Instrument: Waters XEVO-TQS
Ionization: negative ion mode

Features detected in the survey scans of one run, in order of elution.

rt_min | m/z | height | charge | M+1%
0.90 | 310.237 | 5.6e6 | - | -
0.90 | 294.233 | 5.6e6 | - | -
0.90 | 292.441 | 5.5e6 | - | -
0.90 | 305.244 | 5.5e6 | - | -
0.90 | 203.198 | 5.4e6 | - | -
0.90 | 221.252 | 5.3e6 | - | -
0.90 | 292.953 | 5.2e6 | - | -
0.90 | 293.017 | 5.1e6 | - | -
0.90 | 314.078 | 4.5e6 | - | -
0.90 | 310.173 | 4.3e6 | - | -
0.90 | 301.211 | 4.2e6 | - | -
0.90 | 316.703 | 4.0e6 | - | -
0.90 | 226.117 | 3.7e6 | - | -
0.94 | 312.798 | 1.2e7 | - | -
0.94 | 214.274 | 1.1e7 | - | -
0.94 | 312.222 | 1.1e7 | - | -
0.94 | 207.744 | 1.1e7 | - | -
0.94 | 178.614 | 1.1e7 | - | -
0.94 | 151.021 | 1.1e7 | - | -
0.94 | 310.493 | 1.0e7 | - | -
0.94 | 207.808 | 1.0e7 | - | -
0.94 | 314.847 | 9.4e6 | - | -
0.94 | 314.654 | 9.4e6 | - | -
0.94 | 146.987 | 9.3e6 | - | -
0.94 | 311.454 | 9.1e6 | - | -
0.94 | 314.462 | 8.9e6 | - | -
0.94 | 314.526 | 8.8e6 | - | -
0.94 | 150.829 | 8.5e6 | - | -
0.94 | 146.667 | 8.4e6 | - | -
0.94 | 325.537 | 8.3e6 | - | -
0.94 | 207.552 | 8.2e6 | - | -
0.94 | 150.701 | 8.1e6 | - | -
0.94 | 314.910 | 8.1e6 | - | -
0.94 | 151.213 | 8.0e6 | - | -
0.94 | 62.155 | 7.8e6 | - | -
0.94 | 146.923 | 7.6e6 | - | -
0.94 | 284.054 | 7.5e6 | - | -
0.94 | 296.474 | 7.4e6 | - | -
0.94 | 314.334 | 7.2e6 | - | -
0.94 | 255.822 | 7.1e6 | - | -
0.94 | 255.886 | 7.0e6 | - | -
0.94 | 255.758 | 6.9e6 | - | -
0.94 | 338.597 | 6.9e6 | - | -
0.94 | 146.795 | 6.8e6 | - | -
0.94 | 325.601 | 6.8e6 | - | -
0.94 | 212.225 | 6.6e6 | - | -
0.94 | 314.206 | 6.6e6 | - | -
0.94 | 310.429 | 6.5e6 | - | -
0.94 | 255.950 | 6.4e6 | - | -
0.94 | 147.115 | 6.3e6 | - | -
0.94 | 146.731 | 6.3e6 | - | -
0.94 | 314.975 | 6.3e6 | - | -
0.94 | 326.049 | 6.2e6 | - | -
0.94 | 311.518 | 5.8e6 | - | -
0.94 | 216.258 | 5.7e6 | - | -
0.94 | 301.531 | 5.6e6 | - | -
0.94 | 313.118 | 5.4e6 | - | -
0.94 | 311.582 | 5.3e6 | - | -
0.94 | 150.637 | 5.2e6 | - | -
0.94 | 325.665 | 5.1e6 | - | -
0.94 | 326.369 | 4.8e6 | - | -
0.94 | 299.162 | 4.7e6 | - | -
0.94 | 223.172 | 4.6e6 | - | -
0.94 | 326.177 | 4.6e6 | - | -
0.94 | 146.603 | 4.5e6 | - | -
0.94 | 206.335 | 4.4e6 | - | -
0.99 | 206.271 | 7.0e6 | - | -
0.99 | 294.425 | 6.0e6 | - | -
0.99 | 312.030 | 5.4e6 | - | -
0.99 | 305.948 | 5.1e6 | - | -
0.99 | 316.767 | 4.7e6 | - | -
0.99 | 316.639 | 4.4e6 | - | -
0.99 | 316.447 | 3.8e6 | - | -
0.99 | 204.351 | 3.8e6 | - | -
1.03 | 256.270 | 5.9e6 | - | -
1.03 | 208.192 | 4.1e6 | - | -
1.07 | 208.064 | 9.4e6 | - | -
1.07 | 478.403 | 8.3e6 | - | -
1.07 | 478.019 | 7.6e6 | - | -
1.07 | 478.531 | 6.6e6 | - | -
1.07 | 478.595 | 5.7e6 | - | -
1.12 | 449.981 | 1.1e7 | - | -
1.12 | 450.302 | 1.1e7 | - | -
1.12 | 478.275 | 8.7e6 | - | -
1.12 | 214.210 | 7.7e6 | - | -
1.12 | 478.467 | 7.4e6 | - | -
1.12 | 478.147 | 7.2e6 | - | -
1.12 | 478.211 | 7.0e6 | - | -
1.12 | 207.488 | 5.9e6 | - | -
1.12 | 451.390 | 3.9e6 | - | -
1.16 | 298.906 | 3.0e6 | - | -
1.21 | 450.109 | 9.8e6 | - | -
1.21 | 477.891 | 7.6e6 | - | -
1.21 | 449.789 | 7.6e6 | - | -
1.21 | 451.454 | 3.9e6 | - | -
1.21 | 123.299 | 2.8e6 | - | -
1.25 | 450.237 | 1.0e7 | - | -
1.25 | 179.382 | 7.1e6 | - | -
1.29 | 136.040 | 8.9e6 | - | -
1.29 | 135.975 | 8.9e6 | - | -
1.29 | 135.847 | 5.8e6 | - | -
1.29 | 478.659 | 5.3e6 | - | -
1.29 | 61.579 | 3.1e6 | - | -
1.34 | 311.774 | 3.2e6 | - | -
1.34 | 146.411 | 3.2e6 | - | -
1.38 | 297.370 | 5.3e6 | - | -
1.38 | 451.134 | 4.4e6 | - | -
1.38 | 61.707 | 4.3e6 | - | -
1.38 | 127.781 | 4.1e6 | - | -
1.38 | 61.835 | 4.0e6 | - | -
1.38 | 201.214 | 3.9e6 | - | -
1.38 | 61.515 | 3.8e6 | - | -
1.38 | 298.458 | 3.5e6 | - | -
1.38 | 292.697 | 3.1e6 | - | -
1.42 | 450.494 | 8.1e6 | - | -
1.42 | 478.083 | 7.8e6 | - | -
1.42 | 147.051 | 5.9e6 | - | -
1.42 | 151.277 | 5.5e6 | - | -
1.42 | 336.996 | 4.8e6 | - | -
1.42 | 147.179 | 3.8e6 | - | -
1.42 | 478.723 | 3.7e6 | - | -
1.42 | 305.180 | 3.5e6 | - | -
1.42 | 299.034 | 3.2e6 | - | -
1.42 | 479.043 | 2.8e6 | - | -
1.42 | 364.907 | 2.7e6 | - | -
1.47 | 450.558 | 6.7e6 | - | -
1.47 | 200.701 | 4.0e6 | - | -
1.47 | 206.335 | 2.8e6 | - | -
1.47 | 207.296 | 2.5e6 | - | -
1.51 | 450.045 | 1.1e7 | - | -
1.51 | 449.917 | 9.3e6 | - | -
1.51 | 117.345 | 4.7e6 | - | -
1.51 | 127.909 | 4.1e6 | - | -
1.51 | 200.637 | 3.6e6 | - | -
1.51 | 477.699 | 3.4e6 | - | -
1.51 | 477.635 | 2.9e6 | - | -
1.51 | 365.291 | 2.7e6 | - | -
1.56 | 133.607 | 1.1e7 | - | -
1.56 | 134.311 | 9.9e6 | - | -
1.56 | 133.543 | 9.1e6 | - | -
1.56 | 134.375 | 7.7e6 | - | -
1.56 | 478.339 | 7.3e6 | - | -
1.56 | 477.763 | 5.6e6 | - | -
1.56 | 201.086 | 4.2e6 | - | -
1.56 | 478.787 | 3.8e6 | - | -
1.60 | 450.173 | 1.0e7 | - | -
1.60 | 339.557 | 4.5e6 | - | -
1.60 | 151.341 | 4.4e6 | - | -
1.60 | 127.845 | 4.2e6 | - | -
1.60 | 305.436 | 2.2e6 | - | -
1.64 | 179.447 | 3.8e6 | - | -
1.64 | 141.417 | 3.6e6 | - | -
1.64 | 326.305 | 3.1e6 | - | -
1.64 | 325.729 | 3.1e6 | - | -
1.64 | 325.985 | 2.5e6 | - | -
1.69 | 450.366 | 8.7e6 | - | -
1.69 | 364.843 | 3.1e6 | - | -
1.69 | 365.355 | 2.8e6 | - | -
1.69 | 301.595 | 2.3e6 | - | -
1.73 | 449.853 | 8.0e6 | - | -
1.73 | 449.661 | 6.5e6 | - | -
1.73 | 451.198 | 3.0e6 | - | -
1.73 | 451.070 | 3.0e6 | - | -
1.73 | 311.966 | 2.9e6 | - | -
1.78 | 479.427 | 3.8e6 | - | -
1.78 | 294.745 | 3.5e6 | - | -
1.78 | 227.398 | 2.7e6 | - | -
1.82 | 215.298 | 3.2e6 | - | -
1.82 | 305.372 | 2.3e6 | - | -
1.86 | 450.430 | 8.7e6 | - | -
1.86 | 178.486 | 4.1e6 | - | -
1.86 | 326.113 | 3.1e6 | - | -
1.86 | 479.299 | 3.0e6 | - | -
1.86 | 294.873 | 2.9e6 | - | -
1.86 | 140.393 | 2.8e6 | - | -
1.86 | 303.259 | 2.6e6 | - | -
1.91 | 339.493 | 5.4e6 | - | -
1.91 | 303.323 | 3.6e6 | - | -
1.91 | 314.910 | 2.1e6 | - | -
1.95 | 477.955 | 7.1e6 | - | -
1.95 | 213.249 | 6.0e6 | - | -
1.95 | 213.313 | 3.8e6 | - | -
1.95 | 312.030 | 3.2e6 | - | -
1.95 | 311.902 | 2.5e6 | - | -
2.00 | 223.301 | 8.6e6 | - | -
2.00 | 221.380 | 7.0e6 | - | -
2.00 | 128.037 | 3.7e6 | - | -
2.04 | 195.324 | 1.2e7 | - | -
2.04 | 199.485 | 1.1e7 | - | -
2.04 | 199.677 | 1.1e7 | - | -
2.04 | 223.365 | 1.1e7 | - | -
2.04 | 197.244 | 1.0e7 | - | -
2.04 | 199.357 | 1.0e7 | - | -
2.04 | 221.892 | 1.0e7 | - | -
2.04 | 199.549 | 1.0e7 | - | -
2.04 | 225.605 | 1.0e7 | - | -
2.04 | 200.061 | 1.0e7 | - | -
2.04 | 225.989 | 1.0e7 | - | -
2.04 | 222.020 | 9.9e6 | - | -
2.04 | 221.700 | 9.7e6 | - | -
2.04 | 221.828 | 9.7e6 | - | -
2.04 | 199.421 | 9.3e6 | - | -
2.04 | 199.933 | 9.2e6 | - | -
2.04 | 195.260 | 9.2e6 | - | -
2.04 | 225.541 | 9.1e6 | - | -
2.04 | 225.861 | 9.1e6 | - | -
2.04 | 225.733 | 9.1e6 | - | -
2.04 | 196.156 | 8.8e6 | - | -
2.04 | 225.669 | 8.7e6 | - | -
2.04 | 221.956 | 8.4e6 | - | -
2.04 | 199.613 | 8.0e6 | - | -
2.04 | 221.508 | 8.0e6 | - | -
2.04 | 224.133 | 7.1e6 | - | -
2.04 | 225.477 | 6.9e6 | - | -
2.04 | 199.293 | 6.8e6 | - | -
2.04 | 225.349 | 5.8e6 | - | -
2.04 | 225.285 | 5.6e6 | - | -
2.04 | 195.196 | 4.2e6 | - | -
2.04 | 58.442 | 3.3e6 | - | -
2.04 | 127.717 | 2.9e6 | - | -
2.08 | 221.764 | 1.1e7 | - | -
2.08 | 225.925 | 1.0e7 | - | -
2.08 | 162.801 | 9.9e6 | - | -
2.08 | 221.572 | 9.4e6 | - | -
2.08 | 134.439 | 9.2e6 | - | -
2.08 | 224.069 | 9.0e6 | - | -
2.08 | 226.053 | 8.2e6 | - | -
2.08 | 162.545 | 8.0e6 | - | -
2.08 | 225.413 | 7.3e6 | - | -
2.08 | 162.673 | 7.3e6 | - | -
2.08 | 162.929 | 7.1e6 | - | -
2.08 | 162.609 | 7.0e6 | - | -
2.08 | 160.816 | 6.6e6 | - | -
2.08 | 161.072 | 5.9e6 | - | -
2.08 | 160.688 | 5.6e6 | - | -
2.08 | 226.117 | 5.6e6 | - | -
2.08 | 161.008 | 5.5e6 | - | -
2.08 | 163.057 | 5.3e6 | - | -
2.08 | 222.084 | 5.1e6 | - | -
2.08 | 223.172 | 5.0e6 | - | -
2.08 | 162.417 | 4.9e6 | - | -
2.08 | 222.148 | 4.8e6 | - | -
2.08 | 221.252 | 4.8e6 | - | -
2.08 | 160.624 | 4.7e6 | - | -
2.08 | 160.560 | 4.7e6 | - | -
2.08 | 136.616 | 4.6e6 | - | -
2.08 | 160.496 | 4.6e6 | - | -
2.08 | 160.432 | 4.3e6 | - | -
2.08 | 162.289 | 3.5e6 | - | -
2.08 | 201.214 | 3.4e6 | - | -
2.08 | 326.433 | 2.4e6 | - | -
2.13 | 134.631 | 1.2e7 | - | -
2.13 | 135.079 | 1.1e7 | - | -
2.13 | 134.503 | 1.1e7 | - | -
2.13 | 134.567 | 1.1e7 | - | -
2.13 | 135.143 | 9.7e6 | - | -
2.13 | 162.737 | 9.4e6 | - | -
2.13 | 162.481 | 8.8e6 | - | -
2.13 | 162.865 | 8.5e6 | - | -
2.13 | 162.993 | 8.3e6 | - | -
2.13 | 160.944 | 7.0e6 | - | -
2.13 | 136.872 | 6.2e6 | - | -
2.13 | 136.936 | 5.4e6 | - | -
2.13 | 132.454 | 4.5e6 | - | -
2.13 | 136.808 | 4.3e6 | - | -
2.13 | 163.185 | 3.9e6 | - | -
2.13 | 401.843 | 2.4e6 | - | -
2.17 | 132.838 | 1.2e7 | - | -
2.17 | 132.966 | 1.0e7 | - | -
2.17 | 132.902 | 8.9e6 | - | -
2.17 | 132.774 | 8.7e6 | - | -
2.17 | 133.094 | 8.5e6 | - | -
2.17 | 132.710 | 7.7e6 | - | -
2.17 | 133.030 | 7.7e6 | - | -
2.17 | 132.518 | 7.7e6 | - | -
2.17 | 132.582 | 7.4e6 | - | -
2.17 | 132.646 | 7.0e6 | - | -
2.17 | 133.158 | 4.8e6 | - | -
2.17 | 132.390 | 4.2e6 | - | -
2.17 | 403.764 | 1.6e6 | - | -
2.22 | 404.084 | 2.5e6 | - | -
2.22 | 92.695 | 1.9e6 | - | -
2.22 | 92.759 | 1.8e6 | - | -
2.22 | 94.744 | 1.3e6 | - | -
2.26 | 430.201 | 3.4e6 | - | -
2.26 | 402.291 | 2.8e6 | - | -
2.26 | 401.971 | 1.8e6 | - | -
2.30 | 402.163 | 2.0e6 | - | -
2.30 | 401.715 | 2.0e6 | - | -
2.30 | 402.035 | 1.9e6 | - | -
2.30 | 402.483 | 1.9e6 | - | -
2.30 | 429.817 | 1.5e6 | - | -
2.35 | 134.375 | 6.8e6 | - | -
2.35 | 134.311 | 4.0e6 | - | -
2.35 | 403.956 | 3.0e6 | - | -
2.35 | 92.952 | 1.9e6 | - | -
2.39 | 160.752 | 1.1e7 | - | -
2.39 | 160.816 | 9.4e6 | - | -
2.39 | 160.624 | 8.3e6 | - | -
2.39 | 161.008 | 7.4e6 | - | -
2.39 | 160.880 | 7.3e6 | - | -
2.39 | 160.688 | 7.2e6 | - | -
2.39 | 162.929 | 6.8e6 | - | -
2.39 | 163.121 | 5.3e6 | - | -
2.39 | 160.560 | 4.7e6 | - | -
2.39 | 160.432 | 4.5e6 | - | -
2.39 | 136.488 | 3.9e6 | - | -
2.39 | 160.368 | 3.4e6 | - | -
2.43 | 223.557 | 1.0e7 | - | -
2.43 | 123.363 | 8.7e6 | - | -
2.43 | 198.205 | 7.8e6 | - | -
2.43 | 223.237 | 7.0e6 | - | -
2.43 | 178.486 | 4.8e6 | - | -
2.43 | 201.598 | 4.5e6 | - | -
2.43 | 123.299 | 3.5e6 | - | -
2.43 | 160.304 | 3.2e6 | - | -
2.48 | 199.613 | 1.2e7 | - | -
2.48 | 199.869 | 1.2e7 | - | -
2.48 | 199.549 | 1.2e7 | - | -
2.48 | 196.092 | 1.2e7 | - | -
2.48 | 123.491 | 1.2e7 | - | -
2.48 | 200.061 | 1.1e7 | - | -
2.48 | 198.141 | 1.0e7 | - | -
2.48 | 199.997 | 9.7e6 | - | -
2.48 | 199.933 | 9.6e6 | - | -
2.48 | 225.861 | 9.1e6 | - | -
2.48 | 123.427 | 9.0e6 | - | -
2.48 | 195.260 | 8.9e6 | - | -
2.48 | 199.293 | 8.9e6 | - | -
2.48 | 199.357 | 8.9e6 | - | -
2.48 | 197.244 | 8.7e6 | - | -
2.48 | 223.365 | 7.9e6 | - | -
2.48 | 196.156 | 7.6e6 | - | -
2.48 | 200.125 | 7.5e6 | - | -
2.48 | 199.421 | 7.2e6 | - | -
2.48 | 225.989 | 6.2e6 | - | -
2.48 | 178.550 | 6.1e6 | - | -
2.48 | 114.336 | 5.8e6 | - | -
2.48 | 225.285 | 5.6e6 | - | -
2.48 | 284.246 | 5.4e6 | - | -
2.48 | 224.133 | 5.2e6 | - | -
2.48 | 221.316 | 5.2e6 | - | -
2.48 | 199.229 | 5.0e6 | - | -
2.48 | 221.252 | 4.5e6 | - | -
2.48 | 201.662 | 3.7e6 | - | -
2.48 | 200.189 | 2.9e6 | - | -
2.48 | 201.854 | 2.9e6 | - | -
2.48 | 221.188 | 2.5e6 | - | -
2.52 | 223.493 | 1.2e7 | - | -
2.52 | 224.005 | 1.1e7 | - | -
2.52 | 223.749 | 1.1e7 | - | -
2.52 | 126.052 | 1.1e7 | - | -
2.52 | 223.941 | 1.1e7 | - | -
2.52 | 223.621 | 1.1e7 | - | -
2.52 | 224.069 | 9.6e6 | - | -
2.52 | 221.700 | 9.5e6 | - | -
2.52 | 225.541 | 9.1e6 | - | -
2.52 | 179.062 | 8.4e6 | - | -
2.52 | 221.764 | 8.3e6 | - | -
2.52 | 225.733 | 8.0e6 | - | -
2.52 | 226.053 | 7.7e6 | - | -
2.52 | 221.956 | 7.1e6 | - | -
2.52 | 179.318 | 7.0e6 | - | -
2.52 | 225.669 | 6.7e6 | - | -
2.52 | 221.444 | 6.5e6 | - | -
2.52 | 222.084 | 5.6e6 | - | -
2.52 | 255.694 | 5.6e6 | - | -
2.52 | 284.310 | 5.5e6 | - | -
2.52 | 151.085 | 5.4e6 | - | -
2.52 | 225.477 | 5.4e6 | - | -
2.52 | 125.348 | 5.1e6 | - | -
2.52 | 126.244 | 4.9e6 | - | -
2.52 | 201.278 | 4.1e6 | - | -
2.52 | 255.886 | 3.8e6 | - | -
2.52 | 201.982 | 3.6e6 | - | -
2.52 | 478.595 | 3.4e6 | - | -
2.52 | 61.643 | 2.2e6 | - | -
2.52 | 450.878 | 2.1e6 | - | -
2.57 | 125.988 | 1.2e7 | - | -
2.57 | 223.877 | 1.2e7 | - | -
2.57 | 223.685 | 1.1e7 | - | -
2.57 | 123.555 | 1.1e7 | - | -
2.57 | 221.892 | 9.2e6 | - | -
2.57 | 221.572 | 9.0e6 | - | -
2.57 | 178.934 | 9.0e6 | - | -
2.57 | 221.636 | 9.0e6 | - | -
2.57 | 221.508 | 8.8e6 | - | -
2.57 | 125.412 | 8.0e6 | - | -
2.57 | 222.020 | 7.8e6 | - | -
2.57 | 225.925 | 6.9e6 | - | -
2.57 | 255.822 | 6.9e6 | - | -
2.57 | 124.259 | 6.8e6 | - | -
2.57 | 221.380 | 6.6e6 | - | -
2.57 | 255.758 | 5.6e6 | - | -
2.57 | 255.630 | 5.5e6 | - | -
2.57 | 256.206 | 5.0e6 | - | -
2.57 | 283.926 | 5.0e6 | - | -
2.57 | 150.060 | 4.8e6 | - | -
2.57 | 282.582 | 4.1e6 | - | -
2.57 | 150.253 | 3.9e6 | - | -
